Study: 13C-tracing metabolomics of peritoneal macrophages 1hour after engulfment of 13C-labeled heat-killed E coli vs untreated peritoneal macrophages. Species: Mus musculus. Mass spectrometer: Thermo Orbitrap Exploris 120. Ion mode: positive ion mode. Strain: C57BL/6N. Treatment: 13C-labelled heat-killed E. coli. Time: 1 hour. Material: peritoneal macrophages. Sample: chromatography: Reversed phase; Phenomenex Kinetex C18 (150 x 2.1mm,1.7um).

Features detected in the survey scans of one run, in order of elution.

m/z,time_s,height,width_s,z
151.096,131,2.7e5,2,-
191.179,131,2.7e5,2,-
538.520,131,2.5e5,12,-
831.572,131,2.3e5,11,-
341.269,131,2.0e5,2,-
358.368,131,1.9e5,1,-
404.337,131,1.8e5,2,-
456.353,131,1.4e5,2,-
792.554,131,1.3e5,21,-
417.282,131,1.1e5,1,-
798.600,131,8.4e4,12,-
369.261,131,8.3e4,4,-
820.585,131,7.4e4,18,-
855.573,131,6.7e4,4,-
302.233,132,5.0e5,2,1
448.363,132,3.2e5,2,-
484.378,132,2.8e5,2,-
337.105,132,2.7e5,2,-
285.206,132,2.4e5,2,-
253.216,132,1.6e5,4,-
329.230,132,1.4e5,2,-
373.256,132,1.4e5,1,-
249.182,132,1.2e5,1,-
227.201,132,1.2e5,3,-
114.092,132,9.7e4,51,-
800.617,132,9.6e4,15,-
857.587,132,6.6e4,9,-
300.290,132,8.7e5,2,1
140.082,132,5.3e5,3,-
163.098,132,3.7e5,2,-
115.050,132,3.4e5,3,-
283.263,132,2.3e5,9,-
459.437,132,2.3e5,1,-
76.039,132,2.0e5,2,-
125.071,132,1.5e5,2,-
773.529,132,1.3e5,8,-
457.431,132,1.1e5,1,-
822.633,132,7.1e4,6,-
101.071,132,9.5e5,1,-
126.103,132,9.2e5,1,-
87.092,132,8.9e5,2,-
128.118,132,8.5e5,2,-
111.092,132,7.2e5,2,-
97.076,132,6.6e5,2,-
112.087,132,5.4e5,2,-
153.113,132,4.3e5,2,-
122.071,132,4.1e5,2,-
74.060,132,2.6e5,1,-
394.277,132,2.6e5,2,1
136.087,132,2.4e5,2,-
99.092,132,2.4e5,2,-
103.087,132,2.4e5,2,-
151.098,132,2.1e5,1,-
86.080,132,1.7e5,2,-
142.098,132,1.2e5,1,-
539.523,132,1.0e5,12,-
129.128,132,9.7e4,1,-
138.066,132,9.5e4,2,-
140.068,132,8.8e4,8,-
402.735,132,6.9e4,9,-
281.248,133,1.2e6,2,1
263.237,133,1.8e5,1,-
690.507,133,1.4e5,26,1
99.014,133,1.4e5,2,-
227.124,133,1.3e5,2,-
622.408,133,1.2e5,9,-
703.510,133,7.2e4,3,-
193.122,133,7.9e5,2,1
209.154,133,5.8e5,2,1
317.269,133,2.7e5,2,-
199.169,133,2.1e5,2,-
524.275,133,1.8e5,2,1
361.233,133,1.6e5,2,-
412.215,133,1.4e5,1,-
213.221,133,1.1e5,2,-
206.611,133,1.0e5,1,-
152.995,133,6.6e4,11,-
749.531,133,6.6e4,3,-
208.097,133,6.5e4,1,-
729.563,133,6.4e4,20,-
737.579,133,6.4e4,31,-
149.060,133,4.1e5,2,-
385.379,133,3.4e5,2,-
201.185,133,2.6e5,2,-
231.232,133,2.2e5,2,-
149.023,133,1.8e5,1,-
772.623,133,1.3e5,24,-
556.288,133,9.0e4,4,-
244.227,133,8.8e4,1,-
339.251,133,8.4e4,3,-
90.008,133,8.2e4,5,-
809.651,133,7.8e4,22,-
790.558,133,6.4e4,2,-
279.159,133,1.7e5,1,-
182.009,133,1.7e5,1,-
469.371,133,1.6e5,2,-
429.319,133,8.4e4,6,-
444.384,133,8.3e4,1,-
211.169,133,6.9e4,8,-
467.364,134,1.2e5,2,-
420.764,134,1.2e5,9,-
700.490,134,7.4e4,5,-
538.399,134,6.8e4,8,-
781.557,134,3.9e5,20,-
772.526,134,1.8e5,12,-
114.066,134,1.6e5,63,-
554.393,134,1.2e5,6,-
778.538,134,1.2e5,17,-
631.393,134,1.1e5,1,-
205.159,134,9.3e4,1,-
814.574,134,7.4e4,6,-
757.557,134,4.7e5,23,-
830.568,134,4.1e5,11,-
101.071,134,3.9e5,2,-
360.363,134,3.0e5,2,1
531.408,134,1.6e5,11,1
560.502,134,1.4e5,9,-
714.542,134,1.2e5,14,-
136.087,134,1.2e5,1,-
609.380,134,1.0e5,1,2
829.556,134,8.1e4,12,-
424.363,134,8.0e4,3,-
253.180,134,7.1e4,1,-
754.537,134,6.2e5,23,-
726.505,134,3.6e5,11,1
833.589,134,2.3e5,24,-
321.240,134,1.0e5,11,-
587.366,134,9.8e4,2,2
186.185,134,8.4e4,2,-
301.274,134,7.6e4,3,-
802.537,134,7.4e4,8,-
415.261,134,6.9e4,7,-
197.190,134,6.5e4,3,-
746.511,134,6.2e4,5,-
251.128,135,1.1e6,2,1
113.071,135,7.8e5,2,-
233.117,135,1.7e5,2,-
589.844,135,1.2e5,1,-
427.267,135,1.2e5,9,-
565.353,135,1.1e5,2,2
746.606,135,9.2e4,5,-
681.495,135,6.8e4,2,-
553.390,135,2.8e5,9,-
554.288,135,2.1e5,2,-
567.831,135,1.1e5,1,2
115.076,135,1.1e5,1,-
164.083,135,1.1e5,1,-
748.583,135,9.1e4,3,-
315.196,135,8.2e4,1,-
199.180,135,8.1e4,17,-
211.206,135,7.6e4,8,-
329.772,135,6.7e4,12,-
697.526,135,6.1e4,7,-
756.553,135,1.0e6,22,-
762.592,135,9.1e5,56,-
730.539,135,7.9e5,51,-
454.389,135,3.7e5,2,1
537.395,135,2.3e5,7,-
816.589,135,2.0e5,10,-
87.401,135,1.8e5,53,-
559.517,135,1.8e5,9,1
828.553,135,1.7e5,10,-
84.622,135,1.7e5,56,-
113.096,135,1.5e5,1,-
856.584,135,1.4e5,9,-
86.953,135,1.3e5,21,-
198.185,135,1.2e5,1,-
81.619,135,1.2e5,57,-
111.117,135,1.2e5,1,-
543.340,135,1.0e5,2,2
775.639,135,9.7e4,19,-
545.818,135,9.5e4,1,-
321.204,135,8.8e4,3,-
791.579,135,8.7e4,9,-
521.327,135,7.9e4,1,2
87.512,135,7.5e4,52,-
393.221,135,7.1e4,1,-
855.571,135,6.3e4,4,-
406.748,135,6.2e4,2,-
136.022,135,6.1e4,12,-
523.805,136,1.3e5,1,-
195.993,136,9.5e4,10,-
112.520,136,8.7e4,5,-
793.559,136,8.0e4,5,-
478.293,136,8.0e4,4,-
279.093,136,6.9e4,10,-
372.361,136,6.7e4,1,-
798.599,136,6.5e4,19,-
243.211,136,6.3e4,5,-
333.146,136,3.9e5,2,-
407.183,136,2.7e5,1,-
111.522,136,1.9e5,10,-
501.792,136,7.9e4,1,-
434.305,136,7.4e4,7,-
327.214,136,7.3e4,1,-
181.988,136,6.0e4,6,-
311.164,136,4.1e5,2,1
197.154,136,3.3e5,2,-
319.224,136,2.6e5,9,1
272.222,136,1.2e5,2,-
514.395,136,1.1e5,2,-
180.990,136,8.3e4,9,-
68.993,136,7.6e4,1,-
298.246,136,6.3e4,1,-
519.350,136,6.1e4,2,-
271.227,136,2.1e5,2,-
470.369,136,1.8e5,3,-
817.592,136,9.7e4,9,-
209.154,137,8.7e5,2,1
431.298,137,1.6e5,2,-
475.324,137,1.1e5,2,-
100.510,137,9.6e4,13,-
537.536,137,8.9e4,9,-
77.999,137,8.7e4,8,-
715.545,137,7.5e4,4,-
99.056,137,8.0e5,1,-
113.071,137,8.0e5,2,-
387.272,137,3.7e5,2,1
382.316,137,2.8e5,2,-
426.343,137,2.2e5,2,-
238.217,137,2.0e5,2,-
659.482,137,1.1e5,2,-
243.136,137,8.3e5,1,1
110.071,137,8.2e5,2,-
126.103,137,6.9e5,1,-
153.113,137,5.3e5,1,-
101.071,137,4.7e5,2,-
112.087,137,4.4e5,1,-
167.129,137,3.0e5,3,-
400.379,137,2.3e5,2,-
338.290,137,2.1e5,2,-
99.092,137,1.8e5,1,-
192.124,137,1.7e5,10,-
207.138,137,1.3e5,1,-
321.264,137,1.2e5,2,-
109.076,137,1.1e5,3,-
98.072,137,1.1e5,2,-
140.118,137,1.0e5,3,-
704.562,137,6.3e4,3,-
110.522,137,5.1e5,12,-
343.246,137,4.0e5,2,-
299.219,137,3.2e5,2,-
170.096,137,2.4e5,98,-
393.221,137,1.8e5,2,-
277.237,137,1.4e5,1,-
661.960,137,1.2e5,2,-
400.265,137,1.1e5,11,2
294.264,137,1.1e5,2,-
395.363,137,1.0e5,1,-
289.154,138,3.8e5,1,-
241.177,138,1.9e5,2,-
205.017,138,1.5e5,16,-
219.195,138,1.4e5,1,-
211.109,138,1.1e5,1,-
221.117,138,9.2e4,1,-
183.988,138,7.2e4,11,-
530.288,138,1.0e6,2,1
552.270,138,2.1e5,2,-
407.756,138,2.0e5,13,2
200.201,138,2.0e5,2,-
148.087,138,6.2e4,3,-
399.764,138,2.5e5,12,-
752.521,138,2.1e5,19,1
755.576,138,7.3e4,16,-
343.224,138,7.1e4,1,-
312.362,138,4.0e5,2,1
249.185,138,2.2e5,2,-
204.138,138,1.7e5,1,-
337.217,138,7.4e4,4,-
87.092,139,4.7e5,1,-
111.092,139,3.1e5,2,-
102.092,139,2.5e5,97,-
265.144,139,1.0e5,1,-
112.519,139,6.1e4,5,-
113.071,139,5.2e5,2,-
128.118,139,4.0e5,1,-
97.076,139,3.3e5,1,-
702.214,139,2.5e5,3,1
300.290,139,2.0e5,2,-
138.103,139,1.5e5,3,-
708.490,139,1.4e5,1,-
322.272,139,1.3e5,5,-
639.946,139,9.5e4,3,2
283.282,139,8.3e4,2,-
664.464,139,1.9e5,1,-
716.523,139,1.7e5,33,-
707.170,139,1.4e5,3,1
288.199,139,1.2e5,2,-
637.469,139,1.1e5,3,2
669.419,139,1.1e5,1,-
365.136,140,7.3e5,2,1
335.219,140,5.6e5,2,1
209.154,140,4.4e5,2,-
620.437,140,2.6e5,1,-
330.264,140,1.8e5,2,-
163.075,140,1.5e5,2,-
625.393,140,1.2e5,1,-
99.014,140,1.1e5,2,-
343.154,140,7.8e4,1,-
90.008,140,7.5e4,5,-
611.185,140,1.6e5,12,-
289.237,140,1.6e5,2,-
609.340,140,9.8e4,1,-
313.143,140,8.5e4,1,-
401.341,140,6.7e5,3,1
311.219,140,5.0e5,2,1
576.411,140,3.3e5,2,1
581.366,140,1.6e5,1,-
444.405,140,8.1e4,1,-
445.256,140,7.6e4,1,-
334.295,140,7.1e4,1,-
660.490,140,6.5e4,1,-
444.309,140,3.6e5,1,-
532.385,140,3.3e5,1,1
740.523,140,2.5e5,16,-
537.340,140,2.0e5,1,-
717.527,140,8.6e4,29,-
197.154,140,6.7e4,1,-
192.084,140,6.2e4,1,-
383.204,141,3.5e5,2,-
610.184,141,2.6e5,13,-
615.455,141,1.5e5,2,2
342.278,141,8.5e4,2,-
221.154,141,7.2e5,2,1
282.279,141,4.0e5,5,-
493.314,141,2.8e5,2,1
488.358,141,2.5e5,2,1
444.332,141,2.2e5,2,-
361.222,141,1.2e5,2,-
616.462,141,1.0e5,2,-
228.232,141,9.9e4,4,-
754.573,141,8.6e4,3,-
124.087,141,1.1e6,1,-
99.056,141,1.1e6,1,-
110.071,141,1.1e6,1,-
113.071,141,9.6e5,1,-
87.092,141,8.9e5,1,-
128.118,141,7.5e5,1,-
101.071,141,6.4e5,1,-
101.035,141,4.2e5,1,-
122.071,141,3.3e5,1,-
405.261,141,3.2e5,1,-
449.287,141,2.8e5,2,1
136.087,141,2.2e5,2,-
400.306,141,2.0e5,1,-
572.437,141,1.9e5,1,-
741.527,141,1.3e5,16,-
617.933,141,1.2e5,3,2
577.392,141,1.0e5,1,-
556.303,141,8.6e4,2,-
748.584,141,8.0e4,43,-
344.791,141,7.9e4,37,-
148.087,141,6.9e4,2,-
727.451,141,6.5e4,1,-
126.103,141,8.4e5,1,-
97.076,141,7.6e5,1,-
111.092,141,5.8e5,1,-
112.087,141,5.0e5,1,-
99.092,141,2.7e5,1,-
165.113,141,1.9e5,2,-
361.235,141,1.8e5,1,-
356.279,141,1.2e5,1,-
729.929,141,8.0e4,1,-
640.536,141,6.3e4,6,-
528.411,142,2.8e5,1,1
353.300,142,1.6e5,13,-
533.366,142,1.6e5,2,-
685.902,142,1.1e5,2,2
178.109,142,1.1e5,6,-
707.915,142,1.1e5,1,-
705.437,142,9.3e4,1,2
741.054,142,6.7e4,11,-
645.492,142,6.6e4,5,-
233.190,142,1.5e5,1,-
683.424,142,1.0e5,1,-
484.385,142,4.8e5,2,1
489.340,142,2.1e5,2,1
593.944,142,9.9e4,2,-
279.159,143,1.2e6,2,1
440.358,143,6.0e5,1,1
445.314,143,5.7e5,2,1
149.023,143,4.6e5,2,-
663.889,143,1.4e5,1,2
205.086,143,1.3e5,1,-
612.181,143,1.0e5,13,-
764.523,143,2.7e5,12,-
641.875,143,1.7e5,1,2
639.398,143,1.6e5,1,2
595.920,143,1.4e5,3,2
661.411,143,1.3e5,2,2
258.243,143,9.6e4,3,-
340.358,143,6.0e4,4,-
401.287,143,1.3e6,2,1
396.332,143,8.1e5,2,1
593.442,143,1.4e5,3,-
379.305,143,7.8e4,1,-
357.261,143,1.3e6,2,1
313.235,143,1.3e6,2,1
352.306,143,7.0e5,2,1
308.280,143,4.6e5,2,1
